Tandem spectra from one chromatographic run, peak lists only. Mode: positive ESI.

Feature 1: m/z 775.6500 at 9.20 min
mz,intensity
59.0633,10
184.0742,2
445.2020,3
452.3931,1
470.6509,2
478.4030,1
519.3417,1
557.3389,1
715.4572,18
757.5493,1
775.6401,100

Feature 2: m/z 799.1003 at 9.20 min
mz,intensity
217.0178,50
393.0415,5
411.0453,100
574.4855,7
575.5002,9
577.5128,4
587.0549,11
605.0756,34
780.7154,8
799.1010,22

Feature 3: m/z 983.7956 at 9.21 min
mz,intensity
417.3771,4
427.3507,4
429.3724,97
430.3716,4
445.3642,63
446.3791,3
488.4234,4
503.4226,6
789.5834,4
789.6057,5
923.5818,7
983.7975,100

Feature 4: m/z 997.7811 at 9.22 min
mz,intensity
427.3595,3
429.3688,78
430.3808,14
445.3671,33
488.4384,9
503.4144,8
504.4244,5
803.6047,7
827.6002,3
893.5317,3
997.7742,100

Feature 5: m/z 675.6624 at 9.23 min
mz,intensity
360.3510,42
640.6234,100
675.6611,10

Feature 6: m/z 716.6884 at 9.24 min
mz,intensity
59.0635,35
716.6871,100

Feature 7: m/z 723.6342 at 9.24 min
mz,intensity
59.0629,12
335.2152,3
370.3522,3
437.3677,2
449.3633,3
450.3752,7
463.3840,4
464.3871,2
521.4641,2
522.4564,7
549.5029,2
550.4700,7
564.5106,7
608.5761,4
663.6558,3
664.6580,2
665.6424,3
681.6462,3
688.6245,3
706.4678,3
706.5165,3
723.6288,100

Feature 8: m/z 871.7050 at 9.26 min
mz,intensity
59.0615,3
184.0765,8
185.0838,1
195.0365,6
577.5041,1
590.4736,4
635.4854,2
640.6226,1
648.5010,2
682.6067,4
682.6395,2
691.7051,6
813.5961,5
813.6160,9
813.6686,8
854.7059,3
868.9177,1
871.7101,100

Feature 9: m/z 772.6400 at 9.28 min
mz,intensity
161.1323,8
473.3593,7
499.3749,43
501.3907,29
527.4065,9
549.4828,100
772.6372,54

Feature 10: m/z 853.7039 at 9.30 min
mz,intensity
116.9684,5
195.0361,100
196.0394,15

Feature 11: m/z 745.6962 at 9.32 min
mz,intensity
59.0632,1
88.0773,27
184.0733,4
447.3858,1
522.4462,2
522.4618,3
523.4817,3
685.6278,2
745.7028,100

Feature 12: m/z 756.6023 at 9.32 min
mz,intensity
184.0722,1
337.2404,21
355.2518,4
397.2929,2
636.5353,2
696.5796,33
714.5818,1
754.1447,1
756.6010,100

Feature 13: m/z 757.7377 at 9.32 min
mz,intensity
83.0865,2
100.1138,30
184.0735,2
337.2431,11
338.2455,11
355.2532,4
356.2461,1
397.2988,2
398.2930,1
637.5324,3
696.5861,1
697.5874,34
715.6012,1
757.7382,100

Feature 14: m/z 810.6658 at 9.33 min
mz,intensity
161.1303,8
184.0733,68
465.3918,17
487.3715,4
489.3932,7
511.3715,5
513.3919,25
523.3696,4
523.4630,8
525.3937,34
527.4084,9
537.3948,7
547.4639,4
565.4769,7
587.4969,100
623.4930,4
627.5264,6
751.5104,12
751.5782,14
775.6295,5
777.5919,6
793.6337,9

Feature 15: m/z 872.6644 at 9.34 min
mz,intensity
161.1320,3
184.0742,1
195.0376,3
237.0863,1
293.2244,1
311.2351,1
339.2815,1
525.3964,4
527.4056,25
573.3914,5
575.3967,1
649.5140,20
680.6170,1
814.6093,1
855.6541,2
872.6718,100

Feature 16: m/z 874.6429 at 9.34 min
mz,intensity
217.0180,33
651.5226,6
680.6187,74
874.6520,100

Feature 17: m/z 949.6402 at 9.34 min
mz,intensity
116.9678,6
195.0362,100
949.6388,71

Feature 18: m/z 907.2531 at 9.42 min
mz,intensity
100.1133,1
184.0721,2
221.0838,2
222.0837,1
267.0006,1
281.0511,2
282.0500,1
295.1040,1
341.0169,3
342.0192,2
355.0694,8
356.0691,5
429.0871,9
430.0896,9
490.0472,1
501.3928,2
503.1036,1
504.1060,1
525.3900,2
575.5005,4
890.2226,1
907.2527,100

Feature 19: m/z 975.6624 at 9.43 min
mz,intensity
116.9688,5
195.0356,100
975.6571,92

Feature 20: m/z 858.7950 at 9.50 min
mz,intensity
184.0731,6
195.0360,6
313.2720,4
547.4691,100
549.4852,77
573.4832,9
575.5005,43
585.4465,5
587.4676,3
599.4984,8
601.5142,9
613.4808,3
627.5314,4
823.6763,6
841.6832,41

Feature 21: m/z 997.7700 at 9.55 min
mz,intensity
167.0706,4
184.0752,4
195.0350,4
253.0914,3
307.3032,3
403.3546,4
427.3607,5
428.3585,2
429.3719,30
430.3783,14
445.3647,80
446.3716,16
485.4014,5
488.4373,2
503.4205,15
504.4198,5
803.5989,15
803.6304,7
939.7161,6
997.7770,100

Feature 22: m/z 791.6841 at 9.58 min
mz,intensity
59.0632,4
184.0737,4
468.4091,2
493.4095,2
494.4328,2
518.4328,2
519.4437,10
520.4406,22
547.4626,3
548.4672,9
573.4776,2
574.4904,2
577.5203,2
602.5102,3
606.5576,3
757.5389,3
773.5231,2
773.5475,1
773.5772,2
774.6601,4
774.7125,1
791.6833,100

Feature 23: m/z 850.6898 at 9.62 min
mz,intensity
161.1325,4
315.2678,1
339.2901,2
501.3929,5
527.4102,12
529.4302,2
549.4027,1
549.4684,1
551.4072,3
577.4213,5
627.5306,28
799.6162,1
815.6513,2
833.6629,4
850.6852,100

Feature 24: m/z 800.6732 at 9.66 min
mz,intensity
161.1330,10
501.3907,47
527.4059,61
577.5137,100
800.6678,52

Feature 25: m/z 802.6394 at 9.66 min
mz,intensity
161.1329,7
162.1366,3
501.3899,9
502.3945,20
503.3987,21
527.4058,10
528.4096,28
529.4130,31
577.5146,20
578.5188,72
579.5223,100
601.5127,8
784.7451,7

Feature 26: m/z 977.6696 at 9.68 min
mz,intensity
116.9687,4
195.0359,100
977.6682,88

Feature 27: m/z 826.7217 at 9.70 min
mz,intensity
161.1329,6
525.3918,9
527.4074,58
529.4235,7
603.5314,100

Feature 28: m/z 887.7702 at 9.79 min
mz,intensity
575.5008,54
576.5042,100
577.5146,10
578.5182,18
614.4822,5
852.7094,3
870.7206,32

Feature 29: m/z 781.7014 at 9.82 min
mz,intensity
59.0636,12
482.4243,1
493.4173,2
495.4329,2
506.4257,1
507.4337,1
521.4529,3
523.4614,1
535.4612,1
549.4854,1
550.4959,1
577.5178,1
578.5308,1
579.5142,1
579.5450,1
580.5198,2
598.4722,1
598.4982,1
722.4725,3
746.6265,3
779.1707,1
781.6996,100

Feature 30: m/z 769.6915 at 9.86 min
mz,intensity
467.4097,2
468.4153,3
469.4141,4
470.4178,3
493.4161,2
494.4227,8
495.4319,13
496.4384,15
497.4466,7
498.4464,3
522.4653,3
523.4641,10
524.4648,8
526.4782,3
550.4894,3
551.4984,7
552.4975,7
578.5197,2
579.5286,4
580.5223,6
751.6287,2
769.6948,100

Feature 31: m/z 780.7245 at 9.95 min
mz,intensity
481.4222,46
493.4233,9
495.4377,23
507.4388,86
509.4535,85
521.4543,97
523.4702,11
535.4689,100
537.4860,24
549.4851,35
563.5000,37
577.5167,26
591.5237,5
745.6208,4
763.6796,4

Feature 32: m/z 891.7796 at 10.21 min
mz,intensity
59.0630,1
575.4985,3
576.5014,6
577.5141,13
578.5143,28
579.5323,8
580.5320,14
603.5291,4
604.5312,8
606.5501,1
617.5082,1
618.5125,2
874.7468,7
891.7761,100

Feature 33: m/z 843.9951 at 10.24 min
mz,intensity
184.0741,25
247.2436,17
523.4661,100
523.5114,6
544.5444,31
544.5599,6
545.4481,31
547.4539,36
547.4706,46
571.4611,57
571.4828,25
572.5565,19
573.4669,13
573.4916,25
576.4941,19
577.5231,32
577.5349,19
598.4875,32
599.5030,13
785.5686,15
785.6108,33
842.0004,23

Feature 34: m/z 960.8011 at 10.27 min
mz,intensity
615.5297,8
632.6352,3
639.5319,4
878.7219,100
942.8434,5
943.7789,6
960.7963,69

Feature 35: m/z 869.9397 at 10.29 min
mz,intensity
263.2367,7
265.2463,6
311.2602,6
523.4771,7
524.4748,6
547.4733,17
552.4982,11
553.5099,14
561.4865,79
563.4991,100
573.4860,42
575.5026,76
587.4998,72
589.5156,44
596.4926,11
598.5997,9
599.4875,6
601.5192,74
811.5794,11
852.7108,19
853.7452,8
860.7680,11

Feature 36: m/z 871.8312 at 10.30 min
mz,intensity
233.1922,6
313.2715,10
523.4724,20
524.4703,28
549.4853,25
550.4893,39
552.5084,13
572.4686,11
573.4836,42
574.4882,36
575.4976,100
576.5044,27
577.5160,28
597.4828,19
598.4881,42
599.5004,82
600.5041,30
601.5139,19
604.5345,12
626.5166,13
854.7240,38
855.7353,22

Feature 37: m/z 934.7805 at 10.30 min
mz,intensity
262.2552,1
264.2658,3
293.2269,1
311.2369,1
327.2909,1
587.4988,2
589.5156,16
603.5289,1
612.5997,4
613.5104,4
614.6128,1
623.4906,1
630.6139,6
635.4899,1
637.5084,2
647.5093,4
649.5203,2
661.5234,1
852.7090,7
916.8409,28
917.7502,4
934.7783,100

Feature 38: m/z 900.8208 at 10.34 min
mz,intensity
550.4888,8
551.4923,7
575.4988,16
576.5038,32
577.5085,35
578.5188,19
579.5222,17
599.4986,22
600.5040,62
601.5092,88
602.5192,73
603.5235,89
604.5351,21
605.5380,25
625.5163,8
626.5187,32
627.5227,46
628.5357,8
629.5371,11
865.7492,15
883.7607,100
897.8889,6

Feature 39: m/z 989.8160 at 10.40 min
mz,intensity
59.0629,4
549.4882,3
575.5014,4
904.7429,3
929.7023,74
930.7144,12
989.8174,100

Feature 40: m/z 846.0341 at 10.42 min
mz,intensity
184.0754,5
369.3453,32
369.3699,12
524.4785,9
547.4656,52
548.4685,7
548.4784,7
549.4858,88
572.4866,9
573.4591,17
573.4896,100
574.4889,14
575.5016,95
577.5162,14
578.5227,7
600.4998,7
601.5014,12
601.5144,29
787.6024,15
787.6361,14
828.6916,6
844.0219,11

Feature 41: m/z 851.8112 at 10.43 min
mz,intensity
549.4824,7
550.4877,29
551.4915,56
552.4974,55
553.5074,33
554.5083,25
575.4999,12
576.5024,49
577.5070,100
578.5124,100
579.5220,38
580.5259,33
605.5377,7
606.5409,7
834.7441,6

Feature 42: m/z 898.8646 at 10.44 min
mz,intensity
203.1795,6
269.2264,7
287.2367,12
313.2729,10
339.2892,7
551.5009,25
575.4994,10
577.5155,100
599.5003,34
601.5153,8
625.5154,46
627.5308,3
863.7393,3
881.7531,30
895.8950,3

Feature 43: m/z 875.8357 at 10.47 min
mz,intensity
239.2374,3
263.2372,9
264.2407,4
265.2528,5
313.2737,5
339.2892,4
552.5038,4
574.4880,4
575.4984,71
576.5020,88
577.5136,65
578.5168,83
601.5143,72
602.5179,100
603.5342,15
604.5330,31
840.7468,9
858.7559,48
872.9702,8

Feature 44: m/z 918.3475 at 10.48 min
mz,intensity
611.8982,5
612.8826,33
613.8876,100
614.8959,33
615.8954,3
915.3898,3
918.3436,70

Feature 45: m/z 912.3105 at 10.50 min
mz,intensity
575.4990,1
577.5109,2
591.5312,5
599.4944,2
601.5140,3
603.5275,3
606.8457,2
607.8508,26
608.8576,30
609.8636,27
610.8682,20
611.8727,14
612.8805,10
613.5133,1
613.8840,3
614.6232,1
625.5241,2
627.5277,3
883.7619,1
894.8600,5
895.7715,2
912.3077,100

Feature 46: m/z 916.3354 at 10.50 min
mz,intensity
59.0634,3
610.8698,13
611.8747,90
612.8812,83
613.8877,42
614.8892,5
916.3306,100

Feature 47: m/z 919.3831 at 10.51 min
mz,intensity
612.8839,9
613.8872,75
614.8906,100
615.8959,12

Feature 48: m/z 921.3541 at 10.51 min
mz,intensity
613.8884,6
614.8926,19
615.8959,30
616.8983,27
617.9006,1
921.3439,100

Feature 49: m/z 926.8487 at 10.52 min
mz,intensity
289.2520,5
339.2892,5
549.4850,8
575.4995,8
577.5152,21
578.5176,19
579.5218,17
599.4993,12
601.5153,35
603.5307,53
604.5330,6
605.5375,7
625.5130,9
626.5168,5
627.5295,100
629.5460,47
631.5624,5
652.5350,4
653.5451,31
655.5591,8
891.7709,9
909.7828,63

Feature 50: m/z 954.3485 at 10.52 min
mz,intensity
59.0632,6
549.4784,2
577.5025,2
578.5183,2
601.5140,5
603.5331,7
604.5317,3
605.5381,6
606.5444,3
627.5272,8
628.5360,2
629.5513,6
631.5517,2
653.5455,6
654.5406,6
656.5555,3
760.5619,2
891.7927,2
936.7788,2
936.8069,2
937.8051,3
954.3359,100

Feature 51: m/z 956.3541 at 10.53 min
mz,intensity
59.0635,6
100.1139,2
576.4985,1
625.5280,1
673.5031,1
896.7069,1
956.3530,100

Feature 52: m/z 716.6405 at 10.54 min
mz,intensity
369.3518,47
370.3546,100
371.3584,59
699.5961,3

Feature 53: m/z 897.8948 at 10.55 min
mz,intensity
549.4871,23
551.5002,32
552.4966,21
552.5253,11
563.4977,100
565.5203,37
575.4974,67
576.5026,62
577.5176,81
578.5137,17
589.5139,82
591.5348,29
598.5847,17
599.5035,13
600.5059,29
600.5964,16
600.6142,12
603.5380,60
623.5066,19
624.5079,31
880.7404,39
880.8135,19

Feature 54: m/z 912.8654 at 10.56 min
mz,intensity
264.2682,17
287.2352,7
565.5148,35
589.5164,7
591.5306,88
599.5048,8
608.8586,15
609.8666,17
610.8699,14
611.8789,8
613.5197,16
614.6230,15
615.5317,7
625.5182,23
627.5319,7
630.6140,14
632.6263,37
639.5377,13
830.7245,8
894.8582,100
895.7647,28
905.7586,7

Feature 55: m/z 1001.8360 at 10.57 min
mz,intensity
116.9683,4
195.0357,100
1001.8443,26

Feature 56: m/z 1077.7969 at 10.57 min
mz,intensity
116.9688,5
195.0355,83
217.0170,4
856.7546,3
882.7562,3
883.7505,17
1077.7849,100

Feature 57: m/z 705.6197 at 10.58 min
mz,intensity
59.0631,24
135.1154,4
147.1145,5
147.1217,6
161.1319,9
175.1508,9
184.0724,10
215.1773,5
217.1965,4
219.2091,11
229.1962,6
233.2245,8
243.2063,6
257.2287,7
259.2418,5
261.2616,5
273.2530,7
287.2734,11
368.1744,11
369.3515,100
372.1497,4
376.0231,4

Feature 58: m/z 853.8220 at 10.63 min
mz,intensity
551.4957,10
552.5020,34
553.5063,56
554.5095,41
577.5149,11
578.5181,51
579.5217,100
580.5249,86

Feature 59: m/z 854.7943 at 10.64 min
mz,intensity
551.5009,2
552.5042,6
553.5064,14
554.5090,17
555.5142,9
577.5101,1
578.5184,10
579.5206,25
580.5225,34
581.5255,22
854.7929,100

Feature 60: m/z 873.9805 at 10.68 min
mz,intensity
313.2786,5
551.5050,7
552.5043,12
573.4814,11
574.4899,21
574.5948,10
575.5007,100
576.5027,68
577.5147,66
578.5182,12
591.5374,6
599.5011,22
600.5049,52
601.5172,75
602.5175,18
603.5311,12
815.6944,12
838.7331,8
856.7444,25
856.8236,3
857.7404,3
870.9471,5

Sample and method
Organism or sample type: Homo sapiens
Study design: Fasted plasma from bipolar disorder patients and healthy controls was profiled by lipidomics after a 7-day diet journaling period. The aim is to find differences in lipid concentrations between bipolar and control subjects while correcting for diet, age, gender and medication.
Material: fasted plasma
Method: positive mode QTOF
Clinical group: healthy control
Study: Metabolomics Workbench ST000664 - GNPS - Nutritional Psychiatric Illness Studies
